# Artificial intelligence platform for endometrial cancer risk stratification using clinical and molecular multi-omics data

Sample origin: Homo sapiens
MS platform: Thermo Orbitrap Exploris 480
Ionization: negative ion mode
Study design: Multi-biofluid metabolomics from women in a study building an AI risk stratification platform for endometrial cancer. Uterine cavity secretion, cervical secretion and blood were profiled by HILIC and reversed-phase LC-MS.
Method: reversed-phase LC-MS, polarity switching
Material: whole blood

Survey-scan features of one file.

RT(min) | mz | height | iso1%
9.46 | 369.174 | 9.7e5 | -
9.46 | 126.905 | 8.2e5 | -
9.47 | 70.313 | 5.8e6 | -
9.47 | 461.363 | 4.5e6 | 31
9.47 | 585.486 | 4.1e6 | -
9.47 | 236.096 | 3.6e6 | -
9.47 | 102.932 | 3.6e6 | -
9.47 | 469.390 | 3.6e6 | 37
9.47 | 459.129 | 2.6e6 | -
9.47 | 583.457 | 2.4e6 | -
9.47 | 366.226 | 2.1e6 | -
9.47 | 457.128 | 2.0e6 | -
9.47 | 481.389 | 1.7e6 | -
9.47 | 70.312 | 1.6e6 | -
9.47 | 313.164 | 1.6e6 | -
9.47 | 353.200 | 1.4e6 | -
9.47 | 98.956 | 9.1e5 | -
9.48 | 569.478 | 5.2e6 | 38
9.48 | 327.254 | 5.0e6 | -
9.48 | 225.059 | 1.6e6 | -
9.48 | 395.353 | 1.3e6 | -
9.48 | 367.158 | 1.2e6 | -
9.49 | 98.939 | 5.6e6 | -
9.49 | 139.004 | 1.0e6 | -
9.51 | 156.895 | 2.7e6 | -
9.51 | 353.215 | 2.6e6 | -
9.51 | 198.942 | 1.8e6 | -
9.51 | 117.919 | 1.6e6 | -
9.51 | 786.529 | 9.8e5 | -
9.51 | 477.289 | 9.0e5 | -
9.52 | 724.528 | 2.8e6 | 45
9.52 | 164.895 | 2.5e6 | -
9.52 | 160.974 | 1.9e6 | -
9.52 | 248.582 | 1.6e6 | -
9.52 | 654.458 | 1.6e6 | -
9.52 | 267.233 | 1.5e6 | -
9.52 | 417.241 | 1.4e6 | -
9.52 | 355.285 | 1.1e6 | -
9.52 | 162.914 | 1.0e6 | -
9.52 | 589.521 | 8.4e5 | -
9.53 | 451.370 | 1.7e6 | -
9.53 | 206.942 | 1.1e6 | -
9.53 | 303.233 | 8.1e5 | -
9.53 | 516.377 | 7.3e5 | -
9.53 | 178.888 | 6.3e5 | -
9.53 | 595.435 | 6.2e5 | -
9.54 | 160.893 | 3.8e6 | -
9.54 | 297.243 | 2.7e6 | -
9.54 | 255.246 | 1.4e6 | -
9.54 | 133.924 | 1.3e6 | -
9.54 | 266.519 | 9.6e5 | -
9.54 | 459.348 | 7.7e5 | -
9.54 | 630.457 | 7.4e5 | -
9.54 | 417.337 | 7.4e5 | -
9.54 | 118.993 | 5.7e5 | -
9.55 | 698.512 | 6.5e6 | 41
9.55 | 248.080 | 4.7e6 | -
9.55 | 349.251 | 3.8e6 | 32
9.55 | 464.278 | 3.8e6 | -
9.55 | 693.403 | 3.6e6 | 49
9.55 | 613.504 | 3.5e6 | 44
9.55 | 636.448 | 2.6e6 | -
9.55 | 644.381 | 2.3e6 | -
9.55 | 161.894 | 2.2e6 | -
9.55 | 253.217 | 2.1e6 | -
9.55 | 255.215 | 1.6e6 | -
9.55 | 820.553 | 1.4e6 | 37
9.55 | 673.377 | 1.4e6 | -
9.55 | 383.353 | 1.3e6 | -
9.55 | 813.547 | 1.1e6 | -
9.55 | 429.374 | 1.1e6 | -
9.55 | 462.367 | 1.0e6 | -
9.55 | 160.979 | 9.1e5 | -
9.55 | 341.999 | 6.8e5 | -
9.55 | 584.461 | 6.0e5 | -
9.55 | 294.619 | 5.5e5 | -
9.56 | 656.474 | 6.1e6 | 41
9.56 | 295.228 | 4.3e6 | -
9.56 | 327.290 | 3.7e6 | 30
9.56 | 246.075 | 2.2e6 | 26
9.56 | 615.460 | 1.8e6 | -
9.56 | 461.267 | 6.7e5 | -
9.56 | 856.589 | 6.3e5 | -
9.57 | 325.275 | 8.4e5 | -
9.57 | 435.287 | 6.2e5 | -
9.57 | 675.392 | 6.0e5 | -
9.58 | 116.921 | 4.9e6 | -
9.58 | 255.219 | 2.0e6 | -
9.58 | 490.295 | 1.3e6 | -
9.58 | 581.478 | 7.1e5 | -
9.59 | 441.395 | 5.8e6 | 31
9.59 | 266.018 | 3.2e6 | -
9.59 | 489.278 | 2.9e6 | -
9.59 | 488.359 | 1.7e6 | -
9.59 | 829.570 | 1.7e6 | 54
9.59 | 618.404 | 1.7e6 | 50
9.59 | 845.565 | 1.4e6 | -
9.59 | 241.217 | 1.4e6 | -
9.59 | 855.586 | 1.3e6 | -
9.59 | 283.110 | 1.2e6 | -
9.59 | 393.374 | 1.0e6 | -
9.59 | 254.623 | 9.9e5 | -
9.59 | 619.493 | 8.2e5 | -
9.59 | 240.083 | 5.8e5 | -
9.59 | 816.575 | 5.7e5 | -
9.60 | 238.579 | 4.1e6 | -
9.60 | 421.368 | 2.8e6 | 35
9.60 | 407.353 | 1.8e6 | -
9.60 | 839.562 | 1.5e6 | -
9.60 | 564.390 | 1.1e6 | 40
9.60 | 391.358 | 8.3e5 | -
9.60 | 836.540 | 6.8e5 | -
9.60 | 624.393 | 6.1e5 | -
9.60 | 351.164 | 5.9e5 | -
9.60 | 212.849 | 5.8e5 | -
9.60 | 625.467 | 5.7e5 | -
9.62 | 437.364 | 4.2e6 | 25
9.62 | 230.563 | 3.2e6 | -
9.62 | 309.243 | 1.5e6 | -
9.62 | 231.059 | 1.0e6 | -
9.62 | 764.555 | 8.7e5 | -
9.62 | 254.090 | 5.9e5 | -
9.62 | 92.614 | 5.7e5 | -
9.63 | 121.029 | 1.7e6 | -
9.63 | 584.417 | 1.0e6 | -
9.63 | 808.511 | 1.0e6 | -
9.63 | 393.241 | 9.2e5 | -
9.63 | 296.232 | 8.4e5 | 42
9.63 | 255.088 | 7.9e5 | -
9.63 | 100.929 | 6.9e5 | -
9.64 | 89.024 | 3.9e6 | -
9.64 | 427.380 | 1.3e6 | -
9.64 | 277.217 | 9.4e5 | -
9.64 | 449.131 | 5.8e5 | -
9.65 | 518.362 | 7.4e5 | -
9.65 | 736.528 | 6.6e5 | -
9.65 | 313.175 | 5.5e5 | -
9.66 | 239.085 | 6.2e6 | -
9.66 | 774.544 | 5.6e6 | 52
9.66 | 115.076 | 4.3e6 | -
9.66 | 838.559 | 2.6e6 | -
9.66 | 480.310 | 1.3e6 | -
9.66 | 369.301 | 1.1e6 | -
9.66 | 492.346 | 1.0e6 | -
9.66 | 288.619 | 6.6e5 | -
9.66 | 554.429 | 6.2e5 | -
9.68 | 515.410 | 4.6e6 | 37
9.68 | 365.236 | 1.8e6 | -
9.68 | 405.373 | 1.6e6 | 36
9.68 | 375.230 | 9.7e5 | -
9.68 | 245.067 | 9.1e5 | -
9.68 | 572.362 | 6.2e5 | -
9.68 | 525.394 | 6.0e5 | -
9.69 | 239.587 | 1.8e6 | -
9.69 | 617.476 | 1.4e6 | 31
9.69 | 463.379 | 1.2e6 | -
9.69 | 803.555 | 1.0e6 | 49
9.69 | 809.514 | 6.8e5 | -
9.69 | 602.410 | 6.2e5 | -
9.70 | 547.437 | 5.3e6 | -
9.70 | 524.299 | 3.1e6 | 40
9.70 | 227.202 | 1.9e6 | -
9.70 | 385.311 | 1.6e6 | -
9.70 | 513.416 | 1.3e6 | -
9.70 | 489.395 | 9.4e5 | -
9.70 | 232.059 | 7.6e5 | -
9.70 | 566.406 | 6.8e5 | -
9.70 | 441.322 | 5.8e5 | -
9.71 | 658.489 | 6.5e6 | 39
9.71 | 390.268 | 4.9e6 | 27
9.71 | 224.563 | 4.1e6 | -
9.71 | 117.929 | 3.1e6 | -
9.71 | 113.926 | 2.7e6 | -
9.71 | 695.419 | 2.7e6 | 47
9.71 | 527.410 | 2.3e6 | 42
9.71 | 259.010 | 2.2e6 | -
9.71 | 452.383 | 2.1e6 | -
9.71 | 279.614 | 1.4e6 | -
9.71 | 558.402 | 1.2e6 | -
9.71 | 553.426 | 1.2e6 | -
9.71 | 433.368 | 1.0e6 | -
9.71 | 844.561 | 8.6e5 | -
9.71 | 846.568 | 8.5e5 | -
9.71 | 538.375 | 7.5e5 | -
9.73 | 871.580 | 5.9e6 | 50
9.73 | 115.076 | 4.3e6 | -
9.73 | 94.981 | 1.8e6 | -
9.73 | 439.379 | 1.7e6 | 23
9.73 | 885.549 | 1.6e6 | 55
9.73 | 794.571 | 1.3e6 | 45
9.73 | 416.284 | 1.2e6 | -
9.73 | 726.542 | 7.5e5 | -
9.73 | 404.284 | 6.1e5 | -
9.74 | 868.607 | 1.5e6 | 68
9.74 | 598.507 | 1.4e6 | -
9.74 | 409.262 | 1.3e6 | -
9.74 | 199.170 | 9.7e5 | -
9.74 | 141.017 | 8.0e5 | -
9.74 | 863.564 | 6.4e5 | 60
9.75 | 511.304 | 2.9e6 | 34
